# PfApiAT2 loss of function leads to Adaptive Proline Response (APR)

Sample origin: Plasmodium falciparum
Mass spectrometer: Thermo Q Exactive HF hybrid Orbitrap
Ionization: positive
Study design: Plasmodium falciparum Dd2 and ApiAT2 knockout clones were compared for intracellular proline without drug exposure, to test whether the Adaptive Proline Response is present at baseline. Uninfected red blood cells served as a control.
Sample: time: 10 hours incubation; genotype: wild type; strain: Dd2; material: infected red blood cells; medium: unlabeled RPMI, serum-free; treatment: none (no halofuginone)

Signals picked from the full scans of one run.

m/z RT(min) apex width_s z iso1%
159.969 8.53 3.7e5 1 - -
187.218 8.53 2.6e5 2 - -
213.048 8.53 5.0e5 6 - -
83.060 8.53 3.6e5 4 - -
123.081 8.54 7.2e5 13 - -
331.649 8.54 3.0e5 7 2 51
102.128 8.54 2.8e6 19 - -
72.081 8.54 2.6e5 1 - -
144.982 8.55 1.2e6 34 - -
214.099 8.55 2.6e5 9 - -
219.145 8.56 8.6e5 4 - -
186.232 8.56 3.6e5 4 - -
198.052 8.57 1.1e6 4 1 7
182.079 8.57 5.4e5 3 1 9
186.213 8.57 5.4e5 4 - -
100.112 8.57 3.1e5 35 - -
102.128 8.57 2.9e6 6 - -
216.063 8.57 4.1e5 3 - -
118.086 8.58 1.1e6 3 - -
124.087 8.58 3.1e6 3 - -
616.174 8.58 2.5e5 2 - -
75.100 8.60 1.4e6 2 - -
203.102 8.60 5.3e5 4 1 12
167.013 8.60 2.6e5 16 - -
187.218 8.60 2.6e5 5 - -
126.128 8.61 2.8e5 33 - -
186.213 8.61 4.6e5 6 - -
103.131 8.61 2.3e5 47 - -
173.092 8.62 1.3e6 4 - -
118.086 8.62 1.2e6 7 - -
163.123 8.62 5.8e5 5 1 7
248.087 8.62 7.3e5 6 1 11
146.165 8.62 1.5e6 7 - -
182.985 8.62 1.2e6 8 1 7
90.977 8.62 8.7e5 1 - -
226.951 8.62 5.7e5 1 - -
261.087 8.62 3.8e5 1 - -
239.106 8.63 1.8e6 14 1 7
186.981 8.63 5.4e5 17 - -
72.081 8.63 3.0e5 4 - -
181.025 8.63 2.4e5 2 - -
335.313 8.63 1.7e6 95 - -
123.081 8.63 7.3e5 7 - -
161.969 8.64 4.0e5 20 - -
184.986 8.64 1.5e6 16 - -
146.165 8.64 1.4e6 8 - -
139.988 8.64 5.0e5 16 - -
83.060 8.64 4.3e5 24 - -
145.954 8.64 3.2e5 16 - -
143.959 8.65 8.2e5 19 - -
110.009 8.65 4.5e5 1 - -
140.961 8.65 3.6e5 50 - -
140.996 8.65 5.1e5 16 - -
186.213 8.66 5.0e5 6 - -
255.100 8.66 3.3e5 5 - -
276.155 8.66 4.6e5 3 - -
359.155 8.66 4.2e5 3 1 15
72.081 8.66 2.7e5 3 - -
123.081 8.67 6.9e5 1 - -
187.218 8.67 2.5e5 3 - -
130.017 8.68 5.3e5 2 - -
262.128 8.69 2.0e6 4 1 11
181.988 8.69 3.0e5 32 - -
100.112 8.69 2.9e5 7 - -
230.140 8.69 2.8e5 38 - -
102.128 8.70 3.0e6 6 - -
124.087 8.70 2.3e6 2 - -
123.081 8.70 7.5e5 1 - -
186.213 8.70 5.4e5 7 - -
186.228 8.70 5.0e5 15 - -
440.138 8.70 3.8e5 11 2 47
112.006 8.70 1.1e6 2 - -
82.537 8.70 5.7e5 1 - -
214.099 8.70 2.6e5 6 - -
72.081 8.71 3.0e5 2 - -
124.087 8.72 2.7e6 5 - -
112.006 8.72 1.7e6 1 - -
301.150 8.72 9.5e5 4 1 13
123.081 8.72 7.7e5 13 - -
203.006 8.72 6.7e5 7 1 17
123.041 8.72 6.7e5 4 1 10
291.976 8.72 5.2e5 5 - -
202.144 8.72 4.6e5 5 - -
187.218 8.72 2.7e5 4 - -
412.710 8.72 2.4e5 5 2 45
193.170 8.72 2.3e5 3 - -
241.999 8.72 3.4e6 4 1 25
169.046 8.72 2.6e6 6 1 10
146.030 8.72 1.3e6 5 - -
179.990 8.72 4.7e5 7 - -
94.045 8.73 1.3e6 4 - -
83.536 8.73 2.8e5 3 - -
265.015 8.73 2.3e6 4 1 26
111.010 8.73 2.2e6 5 1 5
223.989 8.73 1.4e6 1 1 20
82.537 8.73 1.3e6 4 - -
82.014 8.73 9.0e5 4 - -
192.061 8.74 1.2e6 8 - -
268.960 8.74 7.4e5 5 - -
272.944 8.74 3.0e5 1 - -
204.957 8.74 2.4e5 5 - -
100.024 8.75 4.2e5 6 - -
171.185 8.76 2.5e5 89 - -
172.133 8.77 2.5e6 5 1 9
176.128 8.77 1.6e6 5 1 9
72.081 8.78 2.6e5 2 - -
214.100 8.78 2.5e5 6 - -
104.107 8.79 3.1e6 1 - -
124.087 8.79 1.8e6 2 - -
269.160 8.79 2.5e5 4 - -
256.639 8.80 1.4e6 7 - -
129.022 8.80 7.2e5 3 - -
530.282 8.81 3.0e6 6 1 27
102.128 8.81 2.6e6 2 - -
196.181 8.81 5.6e5 4 1 14
247.634 8.81 2.8e5 6 - -
231.097 8.81 3.4e5 9 - -
257.141 8.82 3.5e5 6 2 20
167.031 8.82 2.5e5 3 - -
552.265 8.82 2.5e5 6 - -
384.187 8.82 7.8e5 5 1 14
226.105 8.82 7.5e5 4 1 11
186.213 8.82 5.2e5 15 - -
146.165 8.83 1.2e6 2 - -
104.107 8.84 2.8e6 4 - -
102.128 8.84 2.5e6 3 - -
404.213 8.84 5.4e5 3 1 16
262.164 8.85 3.1e6 3 1 12
118.065 8.85 7.7e5 23 - -
214.100 8.86 2.9e5 5 - -
143.997 8.86 6.3e5 2 - -
353.219 8.87 6.6e5 9 - -
541.298 8.87 3.7e5 5 1 36
124.087 8.88 1.4e6 2 - -
368.228 8.89 4.8e5 6 1 21
252.095 8.90 5.9e5 4 1 10
148.133 8.90 3.4e5 4 - -
214.100 8.91 2.5e5 3 - -
109.026 8.92 2.5e5 3 - -
104.107 8.92 2.5e6 6 - -
124.087 8.92 1.3e6 2 - -
168.099 8.92 5.4e5 3 1 11
220.934 8.92 2.8e5 11 - -
220.628 8.92 2.5e5 4 - -
244.129 8.92 5.9e5 4 1 11
72.081 8.92 2.9e5 8 - -
462.232 8.93 3.6e5 6 - -
122.547 8.93 3.0e5 8 - -
442.256 8.93 2.6e5 5 - -
111.039 8.94 2.8e5 5 - -
143.997 8.94 2.6e6 11 - -
146.165 8.94 1.3e6 1 - -
75.100 8.94 1.2e6 1 - -
152.947 8.94 6.2e5 14 1 6
185.023 8.94 5.3e5 11 - -
441.253 8.95 1.7e6 5 - -
214.917 8.95 3.5e5 8 - -
187.218 8.95 2.7e5 11 - -
195.968 8.95 2.7e5 11 - -
84.960 8.95 3.4e6 15 1 1
100.112 8.95 3.7e5 17 - -
208.039 8.96 5.1e5 12 1 10
214.098 8.96 2.4e5 10 - -
232.928 8.96 3.4e5 8 - -
177.957 8.96 2.7e5 12 - -
75.100 8.97 1.4e6 9 - -
102.128 8.97 2.5e6 5 - -
72.081 8.97 2.5e5 3 - -
124.087 8.98 1.3e6 2 - -
255.944 8.98 2.6e5 9 - -
248.149 8.98 3.0e5 5 - -
184.094 8.99 2.7e5 5 - -
104.107 9.00 2.2e6 2 - -
131.118 9.00 9.9e5 2 - -
102.128 9.00 2.7e6 2 - -
83.060 9.00 3.3e5 2 - -
126.990 9.00 3.1e5 14 - -
124.087 9.00 1.4e6 2 - -
213.123 9.00 9.9e5 7 1 12
186.213 9.00 5.3e5 9 - -
193.973 9.00 3.4e5 12 - -
119.090 9.01 1.6e6 3 - -
104.107 9.02 2.0e6 2 - -
146.165 9.02 1.7e6 5 - -
485.198 9.02 5.3e5 8 1 20
72.081 9.03 2.5e5 2 - -
138.055 9.04 1.0e6 4 1 8
189.134 9.04 6.3e5 3 1 11
119.090 9.04 2.1e6 1 - -
83.060 9.04 3.6e5 3 - -
72.081 9.04 2.3e5 1 - -
102.128 9.05 2.8e6 3 - -
146.165 9.05 2.0e6 2 - -
124.087 9.05 1.3e6 12 - -
119.090 9.06 3.2e6 1 - -
140.068 9.06 1.7e6 2 - -
258.116 9.07 4.3e5 5 2 26
143.996 9.07 1.6e6 10 - -
132.121 9.08 1.6e6 2 - -
515.224 9.08 4.2e5 4 1 26
214.079 9.08 3.2e5 40 - -
118.082 9.08 6.9e5 3 - -
270.144 9.08 2.5e5 4 - -
146.165 9.09 2.7e6 5 - -
214.100 9.09 2.9e5 19 - -
72.081 9.09 2.5e5 2 - -
203.219 9.09 2.7e5 67 - -
120.966 9.09 2.3e5 7 - -
102.128 9.10 2.7e6 7 - -
309.137 9.10 6.2e5 5 - -
188.074 9.11 4.2e5 5 - -
139.097 9.11 3.4e5 4 - -
497.271 9.11 2.6e5 4 - -
243.182 9.11 2.4e5 3 - -
142.026 9.12 2.3e6 17 - -
186.213 9.12 5.7e5 12 - -
303.300 9.12 3.0e5 5 1 29
235.165 9.13 6.6e5 3 1 17
206.140 9.13 2.6e5 13 - -
257.147 9.13 3.5e6 3 1 11
178.138 9.14 2.8e5 5 - -
273.121 9.14 2.4e5 3 - -
156.042 9.14 3.3e6 7 1 6
75.100 9.14 1.2e6 5 - -
164.008 9.15 4.5e5 18 - -
200.602 9.15 3.5e5 2 2 21
400.197 9.16 3.8e5 4 1 26
72.081 9.16 3.0e5 6 - -
265.177 9.16 1.1e6 12 - -
255.145 9.16 2.7e5 4 - -
187.218 9.17 2.9e5 3 - -
186.213 9.18 5.3e5 6 - -
159.969 9.18 4.6e5 21 - -
75.100 9.19 1.1e6 1 - -
83.060 9.19 3.8e5 11 - -
75.100 9.20 1.4e6 11 - -
274.103 9.20 2.6e5 5 - -
146.980 9.21 4.4e5 11 - -
146.165 9.23 3.2e6 10 1 9
102.128 9.23 2.8e6 8 - -
375.223 9.23 1.3e6 6 - -
144.982 9.23 9.5e5 16 - -
187.218 9.23 2.6e5 4 - -
72.081 9.27 4.1e5 8 - -
127.123 9.27 3.6e5 5 1 11
124.087 9.27 1.0e6 3 - -
335.063 9.27 2.5e5 10 - -
269.160 9.28 6.1e5 4 1 16
130.097 9.29 4.1e5 1 - -
214.100 9.29 2.9e5 9 - -
187.218 9.29 2.5e5 3 - -
214.079 9.30 3.4e5 17 - -
186.213 9.30 5.2e5 9 - -
118.065 9.31 7.3e5 16 - -
164.008 9.31 2.7e5 18 - -
131.129 9.31 6.1e5 4 - -
259.071 9.31 2.6e5 4 - -
349.230 9.32 2.8e6 4 1 13
292.197 9.32 2.3e6 5 1 10
176.116 9.32 2.2e6 6 1 6
116.071 9.32 1.3e6 6 - -
371.212 9.32 5.9e5 3 1 18
213.075 9.32 4.0e5 6 - -
179.090 9.32 3.5e5 5 - -
197.101 9.32 2.8e6 5 1 7
158.092 9.32 1.0e6 6 - -
130.097 9.32 7.7e5 5 - -
70.065 9.33 2.6e5 3 - -
276.101 9.33 2.5e5 5 - -
219.082 9.33 3.3e5 5 - -
216.096 9.33 2.5e5 8 - -
177.122 9.33 5.4e5 5 - -
102.128 9.34 2.4e6 2 - -
175.112 9.34 9.2e5 5 - -
214.079 9.34 3.0e5 13 - -
72.081 9.34 2.7e5 2 - -
159.149 9.35 2.3e5 3 - -
163.133 9.35 1.9e6 119 - -
124.087 9.35 1.0e6 3 - -
143.154 9.35 4.7e5 98 1 15
123.055 9.36 3.2e6 3 - -
83.060 9.36 4.1e5 16 - -
214.100 9.36 3.1e5 9 - -
214.098 9.36 2.3e5 3 - -
124.087 9.37 1.1e6 2 - -
665.118 9.37 6.3e5 7 - -
186.213 9.37 5.1e5 6 - -
288.289 9.37 3.0e5 87 - -
124.059 9.37 2.5e5 8 - -
260.196 9.37 2.4e5 6 - -
243.182 9.37 2.3e5 3 2 28
664.115 9.39 2.3e6 8 - -
132.102 9.39 1.2e6 5 - -
200.128 9.39 5.9e5 5 - -
166.084 9.39 1.4e6 4 - -
332.561 9.39 7.4e5 8 - -
309.178 9.39 3.0e5 3 - -
145.099 9.39 2.4e5 3 - -
686.096 9.39 2.3e5 7 1 37
100.112 9.40 3.6e5 41 - -
147.076 9.40 3.1e5 7 - -
123.056 9.40 3.1e6 7 - -
182.058 9.40 4.6e5 4 - -
203.150 9.41 1.0e6 5 - -
72.081 9.41 7.6e5 2 - -
511.761 9.41 2.5e5 5 - -
124.087 9.42 9.1e5 3 - -
70.065 9.42 3.5e5 2 - -
86.096 9.42 4.2e5 1 - -
72.081 9.43 3.2e6 1 - -
111.039 9.44 1.7e6 2 - -
102.034 9.44 1.7e6 2 - -
122.547 9.44 8.1e5 2 - -
90.526 9.44 3.2e5 2 - -
214.099 9.44 3.1e5 9 - -
187.218 9.44 2.7e5 6 - -
251.096 9.45 3.3e5 5 - -
155.079 9.45 3.2e5 4 - -
102.128 9.45 2.6e6 3 - -
115.087 9.45 1.5e6 3 1 7
70.065 9.45 5.4e5 4 - -
186.213 9.45 5.4e5 8 - -
490.250 9.45 2.6e5 7 - -
86.096 9.46 1.0e6 2 - -
147.112 9.48 1.7e6 1 - -
130.086 9.48 1.1e6 2 - -
103.123 9.49 1.5e6 2 1 7
118.065 9.49 7.7e5 13 - -
86.096 9.50 3.1e6 2 - -
103.123 9.51 1.7e6 3 - -
227.113 9.51 1.4e6 5 - -
186.232 9.51 3.6e5 1 - -
86.096 9.51 3.4e6 2 1 7
417.197 9.51 1.0e6 7 1 25
124.087 9.51 9.7e5 3 - -
186.213 9.51 4.9e5 11 - -
140.068 9.52 2.4e5 12 - -
169.094 9.53 1.2e6 1 - -
190.138 9.53 3.2e5 4 - -
123.055 9.54 2.1e6 4 - -
178.058 9.54 8.5e5 10 1 8
163.144 9.54 3.7e5 3 - -
145.133 9.54 9.4e5 5 1 10
255.145 9.55 7.1e5 4 1 16
148.116 9.55 2.5e6 4 1 3
169.094 9.55 2.2e6 3 - -
84.081 9.55 1.5e6 3 1 9
129.102 9.55 9.8e5 4 1 10
110.071 9.55 9.1e5 15 - -
191.076 9.55 4.4e5 4 - -
124.087 9.56 7.4e5 3 - -
347.121 9.56 5.5e5 5 - -
231.065 9.56 2.9e5 5 - -
332.150 9.56 2.4e5 5 - -
214.079 9.57 3.3e5 21 - -
123.055 9.57 1.7e6 3 - -
84.081 9.57 1.3e6 2 - -
268.163 9.58 3.1e5 3 - -
204.134 9.58 2.5e5 3 - -
331.147 9.58 1.6e6 5 - -
406.169 9.58 3.0e5 9 - -
186.213 9.58 4.8e5 10 - -
226.116 9.58 2.6e5 3 - -
384.187 9.59 3.4e6 9 - -
246.181 9.59 2.0e6 4 1 13
214.085 9.59 6.8e5 2 - -
186.214 9.60 4.7e5 2 - -
251.054 9.61 3.8e5 5 1 14
235.080 9.62 1.7e6 5 1 10
385.191 9.62 5.5e5 8 1 16
118.086 9.63 3.1e6 12 - -
118.065 9.63 7.8e5 9 - -
319.072 9.63 3.5e5 17 - -
186.213 9.64 4.6e5 3 - -
203.150 9.64 2.6e5 4 - -
102.128 9.65 2.3e6 4 - -
125.986 9.65 1.8e6 17 - -
124.087 9.66 8.3e5 5 - -
203.139 9.67 3.2e5 5 1 13
187.218 9.67 2.4e5 5 1 18
214.100 9.69 4.6e5 10 - -
298.150 9.69 4.0e5 4 - -
360.223 9.69 3.1e5 3 - -
461.271 9.69 2.8e5 3 1 34
124.087 9.70 8.4e5 5 - -
187.218 9.70 2.6e5 5 - -
144.102 9.71 1.1e6 2 - -
186.213 9.71 5.4e5 6 - -
141.066 9.71 3.7e5 6 1 10
186.213 9.73 5.7e5 9 - -
102.128 9.74 2.5e6 5 - -
89.107 9.74 1.3e6 3 - -
234.144 9.75 4.0e5 7 - -
227.113 9.76 4.1e5 4 1 13
124.087 9.77 7.9e5 2 - -
83.060 9.79 3.6e5 45 - -
187.218 9.80 2.6e5 5 - -
102.128 9.80 2.6e6 2 - -
75.100 9.80 1.4e6 12 - -
123.056 9.80 1.3e6 4 - -
